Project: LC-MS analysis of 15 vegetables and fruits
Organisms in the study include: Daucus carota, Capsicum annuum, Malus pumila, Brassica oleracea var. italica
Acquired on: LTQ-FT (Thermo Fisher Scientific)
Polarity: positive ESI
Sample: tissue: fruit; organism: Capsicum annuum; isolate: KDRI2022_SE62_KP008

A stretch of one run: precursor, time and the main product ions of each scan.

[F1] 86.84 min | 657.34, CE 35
mass = 272.99,407.32,638.59,639.34
Int. = 47,1000,69,37

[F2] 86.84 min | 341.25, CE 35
mass = 221.15,247.29,287.10,307.28,325.24
Int. = 65,54,32,64,1000

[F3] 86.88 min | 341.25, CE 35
mass = 120.95,135.03,245.22,247.17,299.34,305.31,323.23
Int. = 39,49,48,73,34,31,1000

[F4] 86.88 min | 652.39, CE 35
mass = 309.13,331.26,381.45,385.23,418.86,520.68,540.30,578.43,592.45,606.24,617.03,633.53,634.50,635.33,636.09,642.77
Int. = 102,90,31,1000,39,38,34,32,58,76,139,113,124,35,52,31

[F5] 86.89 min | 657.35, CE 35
mass = 273.08,407.32,425.31,638.56,639.45
Int. = 32,1000,41,56,52

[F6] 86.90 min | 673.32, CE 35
mass = 220.61,271.23,277.60,296.12,317.40,319.00,331.37,398.25,409.46,413.64,421.39,423.42,427.48,446.75,459.30,465.12,469.12,481.49,503.53,527.05,539.79,547.70,550.95,585.19,594.91,598.73,610.86,615.33,620.17,627.19,640.97,646.82,654.65,655.53,656.36,657.93
Int. = 160,209,110,147,309,249,159,197,195,133,109,116,96,177,189,281,98,134,233,94,98,102,155,170,199,129,156,300,111,271,541,116,1000,288,139,187

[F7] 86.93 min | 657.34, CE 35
mass = 273.23,407.25,425.24,639.36
Int. = 61,1000,71,79

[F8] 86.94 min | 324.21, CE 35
mass = 268.09
Int. = 1000

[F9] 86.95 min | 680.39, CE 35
mass = 233.09,240.33,261.24,277.00,281.11,309.34,317.21,335.29,353.48,381.07,395.13,413.13,498.43,511.30,518.33,593.19,621.83,635.12,645.18,661.42,662.48
Int. = 79,35,36,33,85,163,188,83,57,52,86,1000,39,35,46,45,31,51,97,79,44

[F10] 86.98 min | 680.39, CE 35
mass = 304.90,309.36,317.19,334.72,335.43,350.06,358.17,396.16,413.13,430.15,493.29,563.28,581.50,635.60,643.53,645.06,661.61,662.35,680.16
Int. = 43,249,191,47,101,30,31,95,1000,39,36,55,63,38,53,238,36,108,71

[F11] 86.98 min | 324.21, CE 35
mass = 212.02,268.10
Int. = 33,1000

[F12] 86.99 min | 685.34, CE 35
mass = 341.09,342.17,363.29,428.92,430.01,435.30,436.36,453.32,454.34,459.32,625.59,666.81,667.69
Int. = 73,57,42,84,68,456,140,1000,102,48,41,92,53

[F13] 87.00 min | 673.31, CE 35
mass = 205.04,228.85,232.49,257.01,265.08,341.24,358.82,373.26,385.21,396.32,397.22,409.15,410.25,423.08,427.27,441.69,443.04,451.33,467.16,480.31,511.47,547.46,585.19,587.31,602.42,612.97,624.21,627.02,629.36,636.39,639.09,641.12,653.61,654.31,655.43,656.23
Int. = 299,196,184,199,208,272,382,210,269,172,169,917,383,173,984,315,164,305,284,344,195,331,512,331,302,178,293,159,258,362,160,472,244,303,1000,158

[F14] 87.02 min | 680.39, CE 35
mass = 207.05,233.14,281.16,305.28,317.25,335.19,395.07,412.53,413.14,619.73,644.65,645.26,662.54
Int. = 38,44,34,41,215,94,36,42,1000,39,36,86,52

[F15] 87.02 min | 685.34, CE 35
mass = 273.16,430.03,435.22,436.26,453.28,454.27,666.42,667.43
Int. = 74,103,581,41,1000,99,54,82

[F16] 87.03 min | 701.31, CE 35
mass = 204.74,250.31,251.32,279.38,325.27,342.28,364.54,405.22,408.57,423.24,435.90,455.19,459.50,463.21,509.48,539.44,552.76,557.63,583.41,589.40,609.27,626.29,627.19,631.23,633.76,644.43,647.78,655.39,656.48,664.26,665.18,669.69,682.55,683.22,683.97,685.04
Int. = 104,165,89,134,221,114,166,137,114,113,92,177,131,134,100,176,299,194,96,168,113,89,175,145,196,214,287,123,154,173,203,91,328,1000,88,116

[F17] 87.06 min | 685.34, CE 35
mass = 273.14,341.03,430.03,435.29,436.35,453.25,454.37,625.58,666.66,667.39
Int. = 39,32,64,642,32,1000,75,57,34,34

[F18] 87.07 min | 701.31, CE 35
mass = 269.25,309.47,336.48,337.34,375.24,397.14,399.19,432.37,437.09,454.28,459.36,473.82,476.55,486.22,497.40,511.21,533.35,539.52,567.59,571.36,573.24,581.10,584.26,594.44,609.29,613.04,626.30,627.53,640.21,644.71,651.69,654.97,661.39,663.43,682.76,683.80
Int. = 113,251,116,116,91,167,113,107,167,79,170,113,154,80,96,156,256,176,87,182,167,202,187,91,119,107,140,521,99,99,198,140,332,140,1000,426

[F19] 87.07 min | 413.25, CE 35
mass = 126.83,135.00,138.74,149.13,168.82,170.96,186.93,189.07,207.03,209.15,215.24,217.00,219.41,227.18,229.02,251.15,253.16,261.07,263.39,271.21,275.14,277.19,289.27,299.25,301.09,305.23,307.20,317.14,335.24,353.21,357.77,368.05,377.16,394.76,395.43,404.37
Int. = 63,34,102,53,74,40,129,37,70,153,34,65,74,51,33,45,32,50,116,38,47,115,66,227,56,387,54,1000,491,170,36,37,138,288,483,33

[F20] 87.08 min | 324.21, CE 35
mass = 212.05,268.09
Int. = 33,1000

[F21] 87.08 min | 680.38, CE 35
mass = 195.34,270.90,287.18,299.48,305.17,305.97,317.20,318.32,324.27,345.30,351.48,354.62,378.20,395.55,403.48,411.41,413.04,414.03,435.04,479.28,483.23,509.97,515.32,520.42,551.26,565.44,593.60,607.42,618.02,635.73,644.57,645.54,647.76,662.25,663.20,664.31
Int. = 45,79,59,33,33,114,65,127,57,34,68,32,61,58,53,37,345,1000,32,34,73,36,57,73,45,40,36,129,69,133,137,80,38,131,157,108

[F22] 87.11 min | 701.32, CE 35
mass = 234.96,271.41,335.16,346.35,349.42,369.31,381.23,439.58,455.14,473.74,482.20,508.33,509.27,513.17,527.34,537.47,538.62,539.51,544.05,545.25,554.65,560.98,569.66,613.44,620.32,628.96,639.49,643.35,656.57,657.51,664.64,665.55,669.44,673.12,682.39,683.39
Int. = 153,393,202,155,155,160,172,448,263,153,285,193,184,153,174,222,239,390,169,177,146,188,239,299,143,322,330,560,409,441,226,367,226,214,1000,650

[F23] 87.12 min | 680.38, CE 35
mass = 253.34,256.06,272.93,305.35,309.72,310.52,317.35,318.22,324.91,335.58,336.28,354.18,379.30,381.56,395.41,411.18,413.14,414.12,440.21,459.15,489.41,497.38,505.34,511.13,551.02,567.67,596.44,634.13,640.76,642.83,644.54,645.83,647.18,662.84,663.52,664.64
Int. = 134,48,71,111,77,81,414,292,74,49,69,46,70,81,103,100,368,1000,73,59,50,99,62,46,99,61,46,73,63,66,65,126,64,70,114,53

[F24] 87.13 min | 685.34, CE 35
mass = 273.01,343.12,363.39,430.99,435.26,436.25,453.28,454.34,455.28,625.47,626.30,667.43,668.33
Int. = 57,65,57,45,533,256,1000,403,38,31,91,73,33

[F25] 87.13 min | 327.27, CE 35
mass = 111.02,128.88,213.04,214.10,228.05,250.11,282.27,292.26,310.21
Int. = 39,37,37,60,44,58,42,47,1000

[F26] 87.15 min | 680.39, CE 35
mass = 221.54,299.42,305.27,306.45,309.42,310.42,318.16,319.26,335.30,336.18,364.95,367.33,391.12,413.05,414.04,447.35,493.07,501.32,505.37,519.36,533.47,551.02,565.68,567.12,592.68,605.20,613.55,623.52,635.52,644.88,645.59,647.16,651.72,662.84,663.67,680.60
Int. = 56,66,104,48,80,147,161,53,99,161,72,62,86,243,1000,52,57,80,75,52,49,106,100,89,108,80,73,67,49,182,168,65,81,136,188,44

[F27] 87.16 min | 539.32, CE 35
mass = 181.13,185.06,206.40,208.88,259.04,285.35,301.10,309.02,314.15,319.60,325.12,337.23,345.43,365.47,369.51,377.23,378.33,384.38,388.94,403.39,422.87,429.32,437.29,465.04,477.22,478.38,479.47,481.28,487.38,491.25,493.30,494.64,495.28,503.18,505.31,521.37
Int. = 65,144,57,60,150,53,35,39,111,66,52,35,34,62,55,382,227,45,34,88,68,102,71,64,45,48,67,147,36,97,91,59,41,227,36,1000

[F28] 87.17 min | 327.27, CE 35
mass = 129.95,214.08,228.13,249.12,250.19,282.29,292.26,310.19
Int. = 30,38,36,39,60,47,39,1000

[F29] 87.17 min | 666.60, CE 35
mass = 211.06,241.16,254.60,268.22,281.21,286.95,311.08,315.11,324.12,329.26,385.41,405.69,462.40,477.23,487.06,488.10,504.41,505.51,518.33,520.62,525.17,535.04,539.34,554.10,580.39,593.19,594.33,599.09,603.10,603.97,608.11,617.66,648.20,649.16,650.06,666.71
Int. = 176,399,309,258,183,1000,285,276,234,154,311,279,193,433,164,240,260,183,483,195,183,258,264,294,202,418,167,126,465,395,158,172,951,881,231,352

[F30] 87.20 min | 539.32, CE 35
mass = 185.25,193.04,239.18,259.16,279.51,281.11,282.51,289.16,292.78,303.16,309.17,337.56,341.10,347.57,377.27,383.27,389.23,429.69,431.25,437.08,447.46,450.24,463.04,465.48,467.35,471.08,476.63,478.37,480.75,503.29,507.74,509.53,520.40,521.40,522.33,529.62
Int. = 158,54,47,94,58,54,79,76,77,50,52,101,100,73,1000,70,74,54,60,142,257,59,60,112,59,137,216,116,49,96,179,76,73,873,49,284

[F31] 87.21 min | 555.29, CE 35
mass = 181.14,207.89,250.94,263.33,283.01,284.15,297.46,302.79,309.31,310.43,314.16,381.33,407.31,411.38,425.36,431.48,451.25,455.14,465.45,481.03,487.34,497.20,499.16,502.99,506.16,507.27,508.55,509.41,519.01,519.65,524.64,527.94,536.48,537.48,538.08,546.36
Int. = 121,99,117,171,73,85,86,81,113,131,111,144,74,84,123,133,84,127,99,292,62,78,61,153,82,291,112,273,161,154,65,65,1000,717,100,203

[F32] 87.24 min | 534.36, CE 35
mass = 189.24,207.12,251.39,279.33,283.70,284.46,294.37,305.34,306.95,309.48,337.27,355.13,360.58,372.94,377.07,387.22,393.52,396.22,405.23,407.29,410.84,435.09,467.05,471.59,476.37,479.37,488.31,489.68,491.42,497.51,498.86,516.32,517.17,525.33,529.39,534.64
Int. = 54,87,66,85,73,128,63,61,71,116,188,633,71,101,114,80,191,105,243,139,105,90,89,152,97,89,94,82,136,58,482,1000,231,131,128,64

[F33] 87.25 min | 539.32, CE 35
mass = 179.10,184.99,221.07,229.12,235.28,259.13,275.08,282.40,283.45,289.08,318.49,341.31,347.16,350.43,353.32,365.26,377.25,381.32,407.19,409.51,421.46,429.48,431.42,435.39,447.41,478.45,479.42,481.50,489.90,493.33,498.00,503.84,520.05,521.32,522.12,522.72
Int. = 118,566,148,84,79,317,87,160,91,133,77,124,91,138,116,165,1000,101,116,89,157,136,69,113,154,176,246,143,163,109,95,96,289,949,280,119

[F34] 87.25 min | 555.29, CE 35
mass = 183.95,207.16,227.29,237.26,277.26,293.03,316.41,331.17,347.10,349.25,359.39,369.12,381.34,393.38,410.40,423.04,435.55,443.28,467.51,469.26,479.09,481.32,483.47,488.01,490.95,492.39,494.50,495.39,497.21,499.62,507.13,509.35,519.06,523.29,536.44,537.21
Int. = 109,92,267,109,76,313,83,131,106,90,89,155,182,194,93,103,89,106,296,114,205,83,78,104,122,169,217,280,131,158,200,264,214,190,514,1000

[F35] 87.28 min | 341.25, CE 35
mass = 120.82,135.04,172.99,245.17,247.20,305.17,323.29
Int. = 43,57,37,31,79,44,1000

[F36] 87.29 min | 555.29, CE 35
mass = 181.15,265.37,293.19,304.98,309.37,323.31,327.11,350.95,368.01,373.18,395.11,413.63,419.14,423.18,424.29,435.48,443.21,464.39,467.24,469.22,481.39,483.21,487.52,495.49,497.26,500.52,507.65,508.68,511.20,520.22,524.32,532.46,536.42,537.45,538.21,539.30
Int. = 103,93,91,105,194,128,144,93,164,124,184,91,137,86,98,179,114,175,162,91,77,87,121,246,140,176,78,203,79,86,115,105,477,1000,148,86

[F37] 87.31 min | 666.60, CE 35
mass = 208.89,220.16,233.37,263.39,269.11,287.10,295.24,313.43,385.50,387.06,397.83,412.60,429.35,437.40,444.15,448.93,486.04,498.72,505.62,517.13,518.32,529.22,535.11,554.36,557.82,561.60,577.35,580.56,606.22,610.47,613.27,617.53,631.06,636.19,648.66,649.49
Int. = 97,112,142,399,116,1000,91,106,279,277,195,263,210,292,162,490,163,303,104,470,150,265,271,137,127,291,175,134,235,195,233,91,303,274,110,495

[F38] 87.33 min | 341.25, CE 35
mass = 120.95,135.01,247.20,305.19,323.24
Int. = 45,44,82,33,1000

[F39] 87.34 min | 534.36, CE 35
mass = 165.19,221.98,243.22,265.22,267.11,268.24,269.42,282.32,284.53,285.31,290.13,292.29,307.34,343.50,354.69,356.08,387.31,390.59,405.39,407.56,421.22,446.89,461.15,472.59,474.27,475.18,475.83,489.55,492.25,499.71,504.32,509.09,517.25,518.22,520.50,534.68
Int. = 140,158,119,170,147,126,106,101,155,290,125,119,161,102,84,308,158,81,78,155,200,291,114,201,87,116,76,117,137,306,111,141,1000,131,138,137

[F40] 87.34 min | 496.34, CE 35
mass = 184.00,478.35
Int. = 1000,542
